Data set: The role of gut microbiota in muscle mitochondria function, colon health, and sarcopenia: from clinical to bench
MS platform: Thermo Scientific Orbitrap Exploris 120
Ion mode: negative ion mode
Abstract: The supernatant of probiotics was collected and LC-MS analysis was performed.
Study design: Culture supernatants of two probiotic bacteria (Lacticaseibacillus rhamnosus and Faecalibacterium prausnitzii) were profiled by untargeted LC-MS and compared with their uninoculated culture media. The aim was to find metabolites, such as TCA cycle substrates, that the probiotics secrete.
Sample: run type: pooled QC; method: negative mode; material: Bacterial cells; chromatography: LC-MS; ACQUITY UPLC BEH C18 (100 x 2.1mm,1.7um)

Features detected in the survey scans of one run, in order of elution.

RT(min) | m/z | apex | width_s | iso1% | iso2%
0.90 | 243.1 | 1.6e6 | 5 | - | -
0.90 | 428.2 | 1.1e6 | 17 | - | -
0.90 | 459.2 | 9.9e5 | 9 | 28 | -
0.90 | 765.4 | 5.6e5 | 7 | 37 | -
0.90 | 384.1 | 3.3e5 | 3 | - | -
0.90 | 194.1 | 2.5e5 | 6 | - | -
0.90 | 809.4 | 2.2e5 | 4 | - | -
0.90 | 195.0 | 1.5e5 | 4 | - | -
0.91 | 362.1 | 1.4e6 | 4 | - | -
0.91 | 849.4 | 1.3e6 | 7 | 47 | -
0.91 | 824.4 | 3.0e5 | 8 | - | -
0.91 | 804.4 | 2.5e5 | 5 | - | -
0.92 | 242.2 | 1.5e6 | 3 | - | -
0.92 | 221.1 | 8.3e5 | 4 | - | -
0.93 | 135.0 | 8.1e5 | 3 | - | -
0.94 | 171.0 | 1.8e6 | 5 | - | -
0.94 | 290.1 | 8.8e5 | 11 | - | -
0.94 | 80.0 | 7.8e5 | 3 | - | -
0.94 | 362.2 | 7.5e5 | 4 | - | -
0.95 | 893.5 | 1.0e6 | 7 | - | -
0.95 | 809.4 | 6.7e5 | 4 | 30 | -
0.95 | 901.4 | 4.6e5 | 6 | - | -
0.95 | 857.4 | 3.8e5 | 4 | - | -
0.95 | 868.4 | 3.5e5 | 5 | - | -
0.95 | 368.1 | 3.2e5 | 4 | - | -
0.96 | 213.0 | 1.2e6 | 4 | - | -
0.96 | 242.0 | 1.0e6 | 7 | - | -
0.96 | 173.1 | 8.5e5 | 10 | - | -
0.96 | 397.9 | 3.7e5 | 7 | - | -
0.96 | 285.1 | 2.0e5 | 4 | - | -
0.97 | 361.0 | 2.2e6 | 5 | - | -
0.97 | 205.0 | 1.2e6 | 5 | - | -
0.97 | 262.1 | 1.0e6 | 5 | - | -
0.97 | 229.1 | 9.7e5 | 3 | - | -
0.97 | 419.1 | 3.2e5 | 4 | - | -
0.97 | 937.5 | 3.1e5 | 11 | - | -
0.97 | 314.1 | 2.6e5 | 9 | - | -
1.00 | 219.1 | 1.8e6 | 7 | - | -
1.00 | 196.1 | 8.2e5 | 7 | - | -
1.00 | 894.5 | 3.6e5 | 8 | - | -
1.00 | 103.0 | 3.5e5 | 9 | - | -
1.00 | 164.0 | 3.3e5 | 21 | - | -
1.00 | 853.5 | 1.7e5 | 7 | - | -
1.01 | 375.1 | 2.0e6 | 5 | 18 | -
1.01 | 503.1 | 1.0e6 | 5 | 29 | -
1.01 | 230.1 | 7.4e5 | 18 | - | -
1.01 | 221.1 | 7.2e5 | 15 | - | -
1.01 | 287.1 | 5.4e5 | 5 | - | -
1.01 | 174.0 | 4.7e5 | 7 | - | -
1.01 | 319.2 | 3.5e5 | 5 | - | -
1.01 | 108.0 | 3.1e5 | 11 | - | -
1.01 | 483.2 | 1.9e5 | 3 | - | -
1.02 | 265.1 | 1.5e6 | 16 | - | -
1.02 | 86.0 | 7.5e5 | 14 | - | -
1.02 | 390.2 | 6.0e5 | 6 | - | -
1.02 | 335.2 | 5.4e5 | 3 | 32 | -
1.02 | 310.1 | 3.5e5 | 15 | - | -
1.02 | 223.1 | 3.4e5 | 11 | - | -
1.02 | 865.5 | 2.4e5 | 6 | - | -
1.02 | 372.1 | 2.3e5 | 16 | - | -
1.02 | 489.3 | 1.9e5 | 7 | - | -
1.02 | 151.1 | 1.8e5 | 5 | - | -
1.03 | 202.1 | 2.1e6 | 15 | - | -
1.03 | 114.1 | 1.8e6 | 9 | - | -
1.03 | 224.1 | 1.3e6 | 4 | - | -
1.03 | 289.1 | 9.8e5 | 11 | - | -
1.03 | 140.0 | 8.2e5 | 6 | - | -
1.03 | 84.0 | 7.6e5 | 11 | - | -
1.03 | 156.0 | 7.4e5 | 5 | - | -
1.03 | 343.1 | 5.9e5 | 4 | - | -
1.03 | 248.1 | 3.8e5 | 2 | - | -
1.03 | 268.1 | 2.1e5 | 9 | - | -
1.03 | 395.1 | 2.1e5 | 6 | - | -
1.03 | 100.0 | 1.8e5 | 6 | - | -
1.03 | 160.0 | 1.3e5 | 5 | - | -
1.04 | 345.1 | 1.3e6 | 4 | 9 | 27
1.04 | 237.1 | 1.1e6 | 5 | - | -
1.04 | 434.2 | 4.9e5 | 5 | 33 | -
1.04 | 359.1 | 3.3e5 | 7 | - | -
1.04 | 378.2 | 2.9e5 | 9 | - | -
1.04 | 180.1 | 2.5e5 | 25 | - | -
1.04 | 302.1 | 2.3e5 | 15 | - | -
1.04 | 306.1 | 1.7e5 | 6 | - | -
1.04 | 422.1 | 1.6e5 | 3 | - | -
1.04 | 448.1 | 1.6e5 | 5 | - | -
1.05 | 157.1 | 1.7e6 | 10 | - | -
1.05 | 255.2 | 1.0e6 | 7 | - | -
1.05 | 371.1 | 8.4e5 | 6 | - | -
1.05 | 351.2 | 5.7e5 | 3 | - | -
1.05 | 303.1 | 5.6e5 | 11 | - | -
1.05 | 438.2 | 5.5e5 | 5 | - | -
1.05 | 75.0 | 4.5e5 | 17 | - | -
1.05 | 475.1 | 3.7e5 | 6 | - | -
1.05 | 98.0 | 3.4e5 | 17 | - | -
1.05 | 152.0 | 3.3e5 | 16 | - | -
1.05 | 408.2 | 1.9e5 | 5 | - | -
1.05 | 176.0 | 1.7e5 | 13 | - | -
1.05 | 452.2 | 1.6e5 | 9 | - | -
1.05 | 424.2 | 1.6e5 | 5 | - | -
1.05 | 396.2 | 1.4e5 | 9 | - | -
1.05 | 910.5 | 1.1e5 | 10 | - | -
1.06 | 260.1 | 1.0e6 | 12 | - | -
1.06 | 294.1 | 5.3e5 | 8 | - | -
1.06 | 307.1 | 4.8e5 | 9 | - | -
1.06 | 367.2 | 4.8e5 | 5 | - | -
1.06 | 450.3 | 4.6e5 | 7 | - | -
1.06 | 142.1 | 3.3e5 | 15 | - | -
1.06 | 154.0 | 2.9e5 | 13 | - | -
1.06 | 440.2 | 2.9e5 | 6 | - | -
1.06 | 119.0 | 2.9e5 | 7 | - | -
1.06 | 296.0 | 2.6e5 | 10 | - | -
1.06 | 286.1 | 2.0e5 | 11 | - | -
1.07 | 271.1 | 2.5e6 | 11 | - | -
1.07 | 912.5 | 1.7e5 | 5 | - | -
1.07 | 391.1 | 9.5e4 | 4 | - | -
1.07 | 586.1 | 9.5e4 | 3 | - | -
1.08 | 420.1 | 2.0e6 | 4 | 18 | -
1.08 | 130.1 | 1.1e6 | 17 | - | -
1.08 | 404.1 | 1.1e6 | 4 | - | -
1.08 | 203.1 | 1.9e5 | 12 | - | -
1.08 | 892.5 | 1.3e5 | 8 | - | -
1.08 | 342.1 | 1.1e5 | 10 | - | -
1.10 | 255.2 | 9.9e5 | 11 | - | -
1.10 | 454.2 | 5.0e5 | 8 | 29 | -
1.10 | 254.1 | 5.0e5 | 5 | - | -
1.10 | 356.2 | 2.4e5 | 4 | - | -
1.10 | 825.5 | 1.5e5 | 8 | - | -
1.10 | 326.1 | 8.3e4 | 8 | - | -
1.10 | 102.0 | 7.3e4 | 13 | - | -
1.11 | 281.1 | 2.4e6 | 6 | 11 | 14
1.11 | 220.1 | 1.6e6 | 12 | - | -
1.11 | 280.0 | 1.2e6 | 7 | - | -
1.11 | 348.0 | 1.1e6 | 11 | 29 | -
1.11 | 207.1 | 9.7e5 | 5 | - | -
1.11 | 143.0 | 8.6e5 | 15 | - | -
1.11 | 252.0 | 8.4e5 | 11 | - | -
1.11 | 256.1 | 7.2e5 | 17 | - | -
1.11 | 191.1 | 7.0e5 | 12 | - | -
1.11 | 332.0 | 6.7e5 | 11 | - | -
1.11 | 111.0 | 5.1e5 | 16 | - | -
1.11 | 373.1 | 4.1e5 | 6 | - | -
1.11 | 83.0 | 4.0e5 | 14 | - | -
1.11 | 406.1 | 4.0e5 | 7 | - | -
1.11 | 239.1 | 2.3e5 | 10 | - | -
1.11 | 379.0 | 1.6e5 | 11 | - | -
1.11 | 474.1 | 1.3e5 | 4 | - | -
1.11 | 403.2 | 1.3e5 | 5 | - | -
1.11 | 457.1 | 1.1e5 | 3 | - | -
1.11 | 426.1 | 1.1e5 | 7 | - | -
1.12 | 320.0 | 2.0e6 | 4 | - | -
1.12 | 311.1 | 1.9e6 | 7 | 20 | -
1.12 | 301.1 | 1.5e6 | 15 | - | -
1.12 | 363.0 | 1.1e6 | 10 | 17 | -
1.12 | 376.2 | 4.5e5 | 3 | - | -
1.12 | 909.5 | 2.5e5 | 6 | - | -
1.12 | 296.1 | 2.2e5 | 7 | - | -
1.12 | 1020.5 | 1.5e5 | 7 | - | -
1.12 | 397.0 | 1.4e5 | 5 | - | -
1.12 | 318.1 | 1.3e5 | 15 | - | -
1.13 | 85.0 | 1.3e6 | 15 | - | -
1.13 | 145.1 | 1.2e6 | 12 | - | -
1.13 | 381.1 | 6.9e5 | 6 | - | -
1.13 | 178.1 | 4.6e5 | 11 | - | -
1.13 | 90.0 | 2.4e5 | 12 | - | -
1.13 | 437.0 | 2.2e5 | 11 | - | -
1.14 | 118.1 | 1.6e6 | 12 | - | -
1.14 | 101.0 | 1.1e6 | 13 | - | -
1.14 | 273.1 | 9.0e5 | 6 | - | -
1.14 | 247.0 | 2.5e5 | 8 | - | -
1.14 | 415.2 | 1.9e5 | 5 | - | -
1.14 | 225.1 | 1.4e5 | 11 | - | -
1.14 | 397.2 | 1.3e5 | 10 | - | -
1.15 | 382.2 | 9.6e5 | 11 | - | -
1.15 | 194.0 | 7.4e5 | 10 | - | -
1.15 | 139.0 | 6.1e5 | 12 | - | -
1.15 | 193.0 | 4.3e5 | 7 | - | -
1.15 | 173.1 | 3.2e5 | 5 | - | -
1.15 | 151.1 | 1.7e5 | 6 | - | -
1.15 | 370.2 | 1.3e5 | 11 | - | -
1.15 | 137.0 | 1.1e5 | 9 | - | -
1.16 | 195.1 | 2.7e5 | 14 | - | -
1.16 | 350.1 | 2.5e5 | 13 | - | -
1.16 | 344.1 | 2.1e5 | 13 | - | -
1.17 | 188.0 | 1.1e6 | 8 | - | -
1.17 | 392.1 | 6.8e5 | 6 | - | -
1.17 | 167.0 | 6.7e5 | 9 | - | -
1.17 | 181.1 | 2.2e5 | 15 | - | -
1.17 | 433.2 | 2.0e5 | 8 | - | -
1.17 | 374.2 | 1.8e5 | 5 | - | -
1.17 | 360.1 | 1.1e5 | 8 | - | -
1.18 | 267.1 | 1.6e6 | 13 | 11 | -
1.18 | 313.1 | 1.3e6 | 6 | - | -
1.18 | 273.1 | 1.2e6 | 7 | - | -
1.18 | 353.0 | 9.0e5 | 5 | - | -
1.18 | 376.2 | 6.4e5 | 4 | - | -
1.18 | 375.1 | 5.6e5 | 5 | - | -
1.18 | 484.1 | 5.4e5 | 5 | - | -
1.18 | 309.1 | 4.5e5 | 7 | - | -
1.18 | 352.1 | 4.2e5 | 5 | - | -
1.18 | 461.2 | 3.1e5 | 5 | - | -
1.18 | 383.1 | 2.9e5 | 10 | - | -
1.18 | 258.1 | 2.7e5 | 7 | - | -
1.18 | 119.0 | 2.5e5 | 11 | - | -
1.18 | 270.1 | 2.3e5 | 17 | - | -
1.18 | 411.1 | 1.8e5 | 9 | - | -
1.18 | 953.5 | 1.7e5 | 10 | 43 | -
1.18 | 400.2 | 1.3e5 | 11 | - | -
1.18 | 1064.5 | 1.3e5 | 7 | - | -
1.18 | 869.5 | 1.1e5 | 7 | - | -
1.18 | 502.2 | 7.8e4 | 6 | - | -
1.19 | 330.1 | 6.2e5 | 5 | - | -
1.19 | 116.1 | 5.9e5 | 18 | - | -
1.19 | 73.0 | 4.8e5 | 16 | - | -
1.19 | 227.1 | 4.6e5 | 17 | - | -
1.19 | 384.1 | 4.0e5 | 5 | - | -
1.19 | 174.0 | 3.7e5 | 7 | - | -
1.19 | 222.1 | 2.2e5 | 12 | - | -
1.19 | 358.1 | 1.9e5 | 5 | - | -
1.19 | 272.2 | 1.3e5 | 7 | - | -
1.19 | 324.1 | 8.3e4 | 9 | - | -
1.21 | 112.0 | 1.5e6 | 34 | - | -
1.21 | 128.0 | 8.3e5 | 11 | - | -
1.21 | 325.1 | 5.9e5 | 7 | - | -
1.21 | 242.1 | 4.2e5 | 5 | - | -
1.21 | 369.1 | 3.2e5 | 6 | - | -
1.21 | 137.9 | 1.8e5 | 16 | - | -
1.21 | 366.1 | 1.8e5 | 7 | - | -
1.21 | 556.2 | 1.1e5 | 6 | - | -
1.21 | 304.1 | 9.0e4 | 6 | - | -
1.22 | 105.0 | 2.1e6 | 10 | - | -
1.22 | 340.0 | 1.4e6 | 7 | - | -
1.22 | 141.0 | 8.1e5 | 14 | - | -
1.22 | 189.0 | 6.7e5 | 12 | - | -
1.22 | 99.0 | 4.8e5 | 22 | - | -
1.22 | 86.0 | 4.7e5 | 4 | - | -
1.22 | 253.1 | 4.3e5 | 7 | - | -
1.22 | 155.0 | 3.0e5 | 15 | - | -
1.22 | 327.1 | 1.9e5 | 5 | - | -
1.22 | 533.2 | 1.7e5 | 3 | - | -
1.22 | 354.1 | 1.6e5 | 13 | - | -
1.22 | 246.1 | 1.6e5 | 5 | - | -
1.22 | 330.2 | 1.5e5 | 8 | - | -
1.22 | 429.2 | 1.2e5 | 11 | - | -
1.22 | 504.3 | 8.7e4 | 4 | - | -
1.23 | 184.1 | 1.7e6 | 5 | - | -
1.23 | 224.1 | 1.1e6 | 5 | 12 | -
1.23 | 317.1 | 7.9e5 | 5 | - | -
1.23 | 241.2 | 2.1e5 | 9 | - | -
1.23 | 445.2 | 2.1e5 | 5 | - | -
1.23 | 334.1 | 1.9e5 | 5 | - | -
1.23 | 336.2 | 1.0e5 | 4 | - | -
1.23 | 133.0 | 9.9e4 | 7 | - | -
1.23 | 469.1 | 7.8e4 | 4 | - | -
1.24 | 258.0 | 6.5e5 | 9 | - | -
1.24 | 331.1 | 5.8e5 | 8 | - | -
1.24 | 229.0 | 5.3e5 | 7 | - | -
1.24 | 124.0 | 3.5e5 | 15 | - | -
1.24 | 288.0 | 1.4e5 | 15 | - | -
1.24 | 91.0 | 1.3e5 | 8 | - | -
1.24 | 94.0 | 1.0e5 | 8 | - | -
1.24 | 122.0 | 9.7e4 | 3 | - | -
1.24 | 359.1 | 8.6e4 | 3 | - | -
1.25 | 149.0 | 1.9e6 | 17 | - | -
1.25 | 376.2 | 8.3e5 | 6 | 19 | -
1.25 | 356.3 | 7.8e5 | 9 | 15 | -
1.25 | 169.1 | 6.6e5 | 7 | - | -
1.25 | 205.0 | 5.5e5 | 3 | - | -
1.25 | 230.1 | 4.4e5 | 4 | - | -
1.25 | 228.0 | 3.5e5 | 2 | - | -
1.25 | 209.1 | 2.8e5 | 7 | - | -
1.25 | 367.9 | 1.7e5 | 6 | - | -
1.26 | 365.9 | 8.0e5 | 7 | - | -
1.26 | 421.2 | 4.1e5 | 4 | - | -
1.26 | 308.1 | 1.8e5 | 15 | - | -
1.26 | 120.0 | 1.2e5 | 10 | - | -
1.27 | 414.1 | 8.9e5 | 3 | - | -
1.27 | 146.0 | 2.8e5 | 11 | - | -
1.27 | 423.2 | 1.7e5 | 3 | - | -
1.28 | 187.0 | 1.3e6 | 5 | - | -
1.28 | 482.1 | 3.9e5 | 5 | - | -
1.28 | 409.1 | 2.6e5 | 6 | - | -
1.29 | 172.0 | 2.2e6 | 5 | - | -
1.29 | 285.1 | 6.5e5 | 6 | - | -
1.29 | 378.1 | 4.4e5 | 3 | - | -
1.29 | 374.2 | 3.0e5 | 7 | - | -
1.29 | 152.0 | 2.5e5 | 7 | - | -
1.29 | 424.1 | 1.7e5 | 5 | - | -
1.31 | 487.1 | 9.9e5 | 4 | - | -
1.31 | 405.1 | 4.5e5 | 7 | - | -
1.31 | 232.0 | 2.9e5 | 13 | - | -
1.31 | 80.0 | 1.8e5 | 15 | - | -
1.33 | 306.1 | 1.3e6 | 7 | - | -
1.33 | 110.0 | 5.2e5 | 7 | - | -
1.33 | 480.2 | 3.5e5 | 7 | - | -
1.33 | 70.2 | 1.6e5 | 5 | - | -
1.34 | 973.5 | 4.3e5 | 8 | 43 | -
1.35 | 797.4 | 2.2e5 | 5 | - | -
1.38 | 184.1 | 8.3e5 | 5 | - | -
1.38 | 222.0 | 3.6e5 | 5 | - | -
1.39 | 220.0 | 1.1e6 | 4 | - | -
1.39 | 198.1 | 7.1e5 | 11 | - | -
1.39 | 333.1 | 3.8e5 | 6 | - | -
1.39 | 261.1 | 2.7e5 | 5 | - | -
1.39 | 442.1 | 1.7e5 | 5 | - | -
1.40 | 212.0 | 7.8e5 | 12 | - | -
1.40 | 259.1 | 7.5e5 | 5 | - | -
1.40 | 329.2 | 6.6e5 | 11 | - | -
1.40 | 291.1 | 5.0e5 | 15 | - | -
1.40 | 411.1 | 3.8e5 | 4 | - | -
1.40 | 292.1 | 3.4e5 | 7 | - | -
1.40 | 150.0 | 3.1e5 | 12 | - | -
1.40 | 174.0 | 1.9e5 | 3 | - | -
1.40 | 413.1 | 1.4e5 | 3 | - | -
1.42 | 329.1 | 1.1e6 | 6 | - | -
1.43 | 201.0 | 8.4e5 | 9 | - | -
1.43 | 356.3 | 6.4e5 | 9 | - | -
1.43 | 108.9 | 5.0e5 | 16 | - | -
1.43 | 392.2 | 4.8e5 | 18 | - | -
1.43 | 150.9 | 1.9e5 | 4 | - | -
1.44 | 187.0 | 1.1e6 | 4 | - | -
1.44 | 84.0 | 7.1e5 | 11 | - | -
1.44 | 269.1 | 6.3e5 | 9 | - | -
1.44 | 290.1 | 5.8e5 | 5 | - | -
1.44 | 226.1 | 5.2e5 | 9 | - | -
1.44 | 422.1 | 4.3e5 | 7 | - | -
1.44 | 410.2 | 3.1e5 | 7 | - | -
1.44 | 841.4 | 2.4e5 | 7 | - | -
1.45 | 358.1 | 1.7e6 | 7 | 22 | -
1.45 | 414.1 | 1.0e6 | 5 | - | -
1.45 | 234.1 | 1.0e6 | 10 | - | -
1.45 | 237.1 | 1.0e6 | 11 | - | -
1.45 | 437.2 | 7.8e5 | 6 | - | -
1.45 | 221.0 | 7.3e5 | 4 | - | -
1.45 | 357.0 | 4.5e5 | 9 | - | -
1.45 | 396.1 | 4.3e5 | 7 | - | -
1.45 | 378.2 | 3.0e5 | 9 | - | -
1.46 | 94.9 | 2.2e6 | 23 | - | -
1.46 | 197.0 | 1.9e6 | 11 | - | -
1.46 | 394.1 | 1.3e6 | 7 | - | -
1.46 | 291.1 | 6.3e5 | 7 | - | -
1.46 | 162.0 | 4.8e5 | 8 | - | -
1.46 | 342.2 | 4.6e5 | 9 | - | -
1.46 | 369.1 | 3.1e5 | 8 | - | -
1.47 | 326.1 | 2.4e6 | 5 | - | -
1.47 | 240.0 | 2.1e6 | 6 | - | -
1.47 | 177.0 | 1.7e6 | 10 | - | -
1.47 | 75.5 | 1.1e6 | 7 | - | -
1.47 | 266.1 | 8.5e5 | 7 | - | -
1.47 | 360.1 | 7.3e5 | 6 | - | -
1.47 | 295.1 | 6.8e5 | 10 | - | -
1.47 | 376.2 | 5.7e5 | 8 | - | -
1.47 | 251.0 | 5.3e5 | 9 | - | -
1.47 | 374.2 | 3.4e5 | 10 | - | -
1.47 | 252.9 | 3.4e5 | 8 | - | -
1.47 | 76.0 | 3.4e5 | 5 | - | -
1.47 | 293.1 | 3.2e5 | 6 | - | -
1.47 | 216.1 | 2.6e5 | 9 | - | -
1.47 | 219.0 | 2.3e5 | 12 | - | -
1.48 | 328.1 | 8.5e5 | 7 | - | -
1.48 | 541.2 | 8.2e5 | 7 | - | -
1.48 | 544.3 | 6.9e5 | 5 | - | -
1.48 | 157.0 | 5.0e5 | 7 | - | -
1.49 | 114.0 | 3.9e5 | 5 | - | -
1.49 | 1016.7 | 2.8e5 | 10 | - | -
1.49 | 205.1 | 2.6e5 | 4 | - | -
1.50 | 324.1 | 5.7e5 | 4 | - | -
1.50 | 129.0 | 3.8e5 | 5 | - | -
1.52 | 306.1 | 2.3e6 | 7 | 13 | 29
1.52 | 168.1 | 1.6e6 | 9 | - | -
1.52 | 322.1 | 1.4e6 | 5 | - | -
1.52 | 365.1 | 1.2e6 | 11 | - | -
1.52 | 270.1 | 1.0e6 | 5 | - | -
1.52 | 286.1 | 7.7e5 | 5 | - | -
1.52 | 140.0 | 7.0e5 | 9 | - | -
1.52 | 204.1 | 5.9e5 | 4 | - | -
1.52 | 367.1 | 5.5e5 | 11 | - | -
1.52 | 262.1 | 5.2e5 | 27 | - | -
1.52 | 228.0 | 4.8e5 | 13 | - | -
1.52 | 297.1 | 4.5e5 | 6 | - | -
1.52 | 977.4 | 3.7e5 | 8 | - | -
1.52 | 836.0 | 3.7e5 | 3 | - | -
1.52 | 1049.4 | 3.7e5 | 4 | - | -
1.52 | 1054.0 | 3.6e5 | 5 | - | -
1.52 | 835.4 | 3.1e5 | 9 | 54 | -
1.52 | 79.0 | 2.7e5 | 9 | - | -
1.52 | 406.0 | 2.1e5 | 4 | - | -
1.52 | 766.0 | 1.9e5 | 9 | - | -
1.53 | 229.0 | 1.9e6 | 5 | - | -
1.53 | 231.0 | 5.4e5 | 11 | - | -
1.53 | 980.7 | 5.4e5 | 9 | - | -
1.53 | 944.0 | 4.9e5 | 3 | - | -
1.53 | 146.0 | 4.2e5 | 7 | - | -
1.53 | 351.1 | 4.0e5 | 7 | - | -
1.53 | 429.1 | 3.9e5 | 4 | - | -
1.53 | 96.9 | 3.6e5 | 13 | - | -
1.53 | 926.3 | 1.9e5 | 3 | - | -
1.53 | 731.4 | 1.7e5 | 5 | - | -
1.54 | 980.0 | 5.6e5 | 9 | - | -
1.54 | 979.3 | 5.5e5 | 8 | - | -
1.54 | 839.3 | 3.8e5 | 9 | - | -
